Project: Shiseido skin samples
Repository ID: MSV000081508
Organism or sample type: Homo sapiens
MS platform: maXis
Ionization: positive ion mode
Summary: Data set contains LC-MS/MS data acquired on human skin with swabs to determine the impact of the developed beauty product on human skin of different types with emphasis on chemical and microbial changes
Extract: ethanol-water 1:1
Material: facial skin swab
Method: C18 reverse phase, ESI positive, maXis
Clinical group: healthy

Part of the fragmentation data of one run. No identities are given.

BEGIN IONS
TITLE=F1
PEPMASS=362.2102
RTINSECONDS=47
228.120 100
157.083 41
229.120 23
342.366 9
230.121 7
304.925 7
307.047 7
151.094 7
228.759 3
232.107 2
END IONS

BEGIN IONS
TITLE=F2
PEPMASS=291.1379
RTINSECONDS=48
157.082 100
291.139 95
157.107 9
262.096 4
280.102 4
149.047 3
289.148 3
211.895 3
157.009 3
272.925 2
END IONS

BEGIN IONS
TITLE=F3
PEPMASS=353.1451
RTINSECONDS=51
237.064 100
219.054 80
307.145 58
191.057 43
173.047 17
307.106 15
238.065 14
220.056 11
308.145 9
274.061 9
END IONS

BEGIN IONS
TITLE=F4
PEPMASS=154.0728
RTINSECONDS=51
154.073 100
105.038 21
134.058 16
133.045 9
117.938 8
136.957 6
96.035 6
151.071 6
END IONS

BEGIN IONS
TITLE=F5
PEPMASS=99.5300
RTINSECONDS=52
88.526 100
90.525 72
80.995 9
END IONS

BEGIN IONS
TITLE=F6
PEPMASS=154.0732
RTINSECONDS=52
154.075 100
105.037 61
125.001 44
151.028 33
135.946 28
106.993 27
87.026 26
125.056 26
136.103 25
115.013 18
END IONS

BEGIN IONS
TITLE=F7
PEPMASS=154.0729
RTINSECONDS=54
154.076 100
151.025 32
125.055 28
117.937 25
124.999 19
134.041 10
152.127 6
END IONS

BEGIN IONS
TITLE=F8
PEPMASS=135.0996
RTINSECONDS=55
117.092 100
87.028 37
118.096 35
130.979 33
135.101 23
102.972 4
END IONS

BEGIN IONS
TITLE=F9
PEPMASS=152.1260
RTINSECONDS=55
135.099 100
136.103 54
117.091 31
106.991 20
132.046 19
144.030 15
105.038 14
118.092 14
135.061 12
106.976 10
END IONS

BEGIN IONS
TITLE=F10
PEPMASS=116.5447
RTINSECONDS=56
105.037 100
115.008 93
END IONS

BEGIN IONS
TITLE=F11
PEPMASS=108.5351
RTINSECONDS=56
98.512 100
87.005 38
97.555 21
98.015 16
END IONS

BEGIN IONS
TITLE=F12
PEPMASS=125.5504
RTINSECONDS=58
114.042 100
105.036 97
117.011 90
88.953 81
99.000 70
END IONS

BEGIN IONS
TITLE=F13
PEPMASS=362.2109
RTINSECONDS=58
228.120 100
157.085 27
229.124 17
347.315 6
360.184 6
282.105 6
323.118 6
345.224 5
312.967 5
289.123 5
END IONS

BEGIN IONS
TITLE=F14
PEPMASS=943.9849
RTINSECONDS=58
943.996 100
157.084 9
656.316 9
743.216 7
876.461 7
665.021 7
545.954 7
714.063 5
928.658 4
749.944 3
END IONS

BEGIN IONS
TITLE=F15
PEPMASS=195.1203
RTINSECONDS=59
195.122 100
176.977 54
133.084 26
164.048 17
139.046 14
179.092 13
166.984 13
179.984 13
89.065 11
175.989 11
END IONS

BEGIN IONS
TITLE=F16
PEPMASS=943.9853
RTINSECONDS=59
943.995 100
679.836 11
589.797 10
902.999 8
663.318 8
643.909 5
832.922 4
880.089 4
324.962 3
END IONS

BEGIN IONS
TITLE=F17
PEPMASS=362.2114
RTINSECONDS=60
228.123 100
158.085 40
237.070 32
229.127 29
157.073 24
288.944 23
320.901 20
220.081 19
319.077 17
157.106 9
END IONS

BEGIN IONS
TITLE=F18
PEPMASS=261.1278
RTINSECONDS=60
261.129 100
237.062 10
219.060 10
259.114 8
233.066 8
209.068 7
243.131 7
212.916 6
244.161 5
129.047 4
END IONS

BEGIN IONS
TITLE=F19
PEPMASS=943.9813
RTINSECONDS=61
943.985 100
480.486 12
391.000 10
797.235 9
841.258 7
565.966 7
602.802 6
546.874 5
931.621 2
587.775 2
END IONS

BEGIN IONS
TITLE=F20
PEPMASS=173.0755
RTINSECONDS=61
154.076 100
152.995 68
156.972 65
142.980 28
76.082 12
END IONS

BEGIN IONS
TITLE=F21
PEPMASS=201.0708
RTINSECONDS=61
201.072 100
184.969 30
165.973 16
182.979 14
133.031 11
166.962 9
176.981 8
145.925 8
END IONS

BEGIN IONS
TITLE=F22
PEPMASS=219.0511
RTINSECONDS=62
219.052 100
191.058 49
207.057 43
189.045 36
200.951 30
171.029 29
112.993 29
209.063 26
174.053 22
136.929 21
END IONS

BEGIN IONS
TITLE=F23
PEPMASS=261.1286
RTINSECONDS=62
261.131 100
237.061 27
219.047 13
191.059 9
259.162 9
225.944 8
215.022 7
238.912 6
157.095 4
221.045 4
END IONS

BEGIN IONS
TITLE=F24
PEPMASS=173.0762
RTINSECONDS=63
173.079 100
150.012 31
134.057 16
133.981 15
142.981 14
156.956 12
152.952 11
END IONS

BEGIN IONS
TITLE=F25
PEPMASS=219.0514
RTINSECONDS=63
219.052 100
209.070 53
217.102 35
207.052 22
189.044 16
191.055 14
105.037 13
210.078 12
133.014 10
158.969 9
END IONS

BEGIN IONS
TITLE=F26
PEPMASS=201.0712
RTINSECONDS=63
201.073 100
184.965 57
158.957 26
176.984 24
183.982 11
115.970 11
159.964 9
181.953 7
164.151 6
96.944 3
END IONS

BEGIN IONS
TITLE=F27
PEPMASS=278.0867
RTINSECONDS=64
237.063 100
251.074 44
221.924 26
133.019 25
149.130 22
174.108 22
221.946 22
238.067 20
219.047 20
266.943 20
END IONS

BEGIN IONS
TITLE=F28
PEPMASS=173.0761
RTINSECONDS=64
173.075 100
154.072 34
142.983 11
143.981 10
163.992 8
125.973 2
END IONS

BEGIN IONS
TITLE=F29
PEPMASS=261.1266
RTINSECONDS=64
233.033 100
240.978 100
189.045 99
219.054 87
237.072 56
238.152 32
183.010 19
END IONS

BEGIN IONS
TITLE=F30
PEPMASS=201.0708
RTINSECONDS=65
201.072 100
176.981 20
174.990 19
155.975 15
184.968 13
159.066 8
END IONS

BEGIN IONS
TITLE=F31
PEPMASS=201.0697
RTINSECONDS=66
184.967 100
176.984 39
194.992 31
177.985 31
196.991 29
160.971 23
174.989 21
END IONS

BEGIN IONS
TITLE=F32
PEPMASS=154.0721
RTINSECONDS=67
154.073 100
136.102 41
118.939 31
129.977 30
135.948 12
END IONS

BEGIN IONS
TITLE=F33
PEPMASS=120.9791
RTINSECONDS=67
102.971 100
84.960 97
88.024 32
END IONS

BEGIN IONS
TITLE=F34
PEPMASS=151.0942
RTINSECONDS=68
135.097 100
90.952 25
133.005 14
116.561 5
END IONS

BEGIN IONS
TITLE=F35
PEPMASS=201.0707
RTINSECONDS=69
201.072 100
153.016 14
183.980 12
182.974 9
END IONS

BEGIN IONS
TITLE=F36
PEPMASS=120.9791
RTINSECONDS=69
84.959 100
102.968 25
88.024 21
120.983 14
END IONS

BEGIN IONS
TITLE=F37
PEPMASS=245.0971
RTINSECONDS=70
245.100 100
216.967 40
207.102 21
217.024 20
97.110 17
234.775 8
END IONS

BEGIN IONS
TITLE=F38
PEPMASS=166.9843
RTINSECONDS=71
166.983 100
130.968 39
148.976 35
102.972 27
89.066 26
159.064 25
162.006 21
84.966 18
END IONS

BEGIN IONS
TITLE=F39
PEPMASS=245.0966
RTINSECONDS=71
245.094 100
161.906 16
END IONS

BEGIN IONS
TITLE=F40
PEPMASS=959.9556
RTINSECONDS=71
959.963 100
507.504 51
348.850 35
749.240 26
722.631 25
601.928 24
866.650 24
732.208 21
743.814 20
863.739 17
END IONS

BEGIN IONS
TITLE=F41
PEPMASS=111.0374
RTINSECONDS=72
97.030 100
100.031 69
87.006 63
88.021 56
99.015 47
79.017 33
END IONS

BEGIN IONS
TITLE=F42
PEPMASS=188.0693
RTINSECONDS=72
146.060 100
170.959 88
160.078 38
129.051 37
143.997 32
95.085 32
171.063 31
166.982 29
118.063 26
162.002 25
END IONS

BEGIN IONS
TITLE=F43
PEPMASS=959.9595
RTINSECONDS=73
959.966 100
843.146 16
862.795 13
941.144 13
710.207 13
797.633 12
958.006 9
565.955 8
388.407 6
522.017 4
END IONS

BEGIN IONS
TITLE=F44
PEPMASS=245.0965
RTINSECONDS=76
245.097 100
227.938 10
191.939 9
166.961 9
188.074 7
218.225 1
END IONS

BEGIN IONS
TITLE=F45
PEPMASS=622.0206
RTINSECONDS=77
622.023 100
458.820 21
583.943 21
382.920 18
292.938 16
243.944 15
524.267 15
288.939 10
245.939 8
418.780 8
END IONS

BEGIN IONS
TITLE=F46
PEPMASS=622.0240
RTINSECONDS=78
622.026 100
331.350 22
527.792 21
560.842 21
440.285 18
466.764 17
302.883 16
229.118 16
291.940 15
274.927 15
END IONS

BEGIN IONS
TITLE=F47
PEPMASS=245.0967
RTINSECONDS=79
189.041 100
240.974 95
229.107 92
120.089 89
203.020 87
194.903 80
END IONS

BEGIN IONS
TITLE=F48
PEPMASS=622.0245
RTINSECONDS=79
622.021 100
325.800 15
243.938 15
540.028 14
391.844 13
555.940 13
411.331 12
269.960 10
375.831 10
487.954 10
END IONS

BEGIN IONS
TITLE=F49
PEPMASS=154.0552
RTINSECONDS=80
154.055 100
119.041 27
125.005 25
107.000 25
127.076 18
134.984 14
97.007 9
END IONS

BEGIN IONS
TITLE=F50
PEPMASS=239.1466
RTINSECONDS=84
239.146 100
133.086 44
221.053 26
196.931 22
177.131 16
197.902 15
223.110 14
209.066 14
223.158 14
204.930 14
END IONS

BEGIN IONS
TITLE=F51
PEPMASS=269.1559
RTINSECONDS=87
269.159 100
234.946 71
151.094 40
252.957 30
135.102 26
207.122 25
205.104 23
163.098 23
157.086 22
121.098 21
END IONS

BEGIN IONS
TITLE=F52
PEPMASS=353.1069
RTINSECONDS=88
307.108 100
308.112 27
263.078 18
219.054 11
307.220 10
307.866 9
237.063 9
290.895 8
337.212 8
340.396 7
END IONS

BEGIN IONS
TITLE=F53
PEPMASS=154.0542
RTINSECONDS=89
142.980 100
125.002 36
136.952 24
END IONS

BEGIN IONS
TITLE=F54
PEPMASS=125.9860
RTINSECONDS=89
99.003 100
117.010 25
97.004 25
106.995 23
107.973 22
END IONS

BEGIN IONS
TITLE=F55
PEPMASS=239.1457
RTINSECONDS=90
239.146 100
89.058 30
133.086 18
177.114 13
195.124 12
151.095 11
218.044 8
175.092 7
223.171 7
205.144 6
END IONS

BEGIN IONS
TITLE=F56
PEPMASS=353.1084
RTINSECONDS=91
307.105 100
263.077 36
308.105 8
308.905 8
175.037 7
290.902 6
255.044 5
163.026 5
220.218 5
237.080 5
END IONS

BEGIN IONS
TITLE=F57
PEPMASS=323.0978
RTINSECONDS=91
277.097 100
221.884 26
233.066 22
251.082 22
295.083 18
321.246 17
321.150 17
231.057 16
295.112 15
266.947 14
END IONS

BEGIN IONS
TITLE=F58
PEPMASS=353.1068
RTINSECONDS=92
307.106 100
308.111 28
263.076 24
245.066 12
263.108 6
344.928 6
281.097 5
263.029 5
328.914 5
219.062 5
END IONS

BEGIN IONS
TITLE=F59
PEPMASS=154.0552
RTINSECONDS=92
154.057 100
125.000 21
135.944 16
136.078 8
END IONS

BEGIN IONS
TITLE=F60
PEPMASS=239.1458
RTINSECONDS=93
239.148 100
133.083 38
89.061 16
177.117 14
221.139 12
105.030 6
205.146 6
151.098 5
235.016 5
195.123 4
END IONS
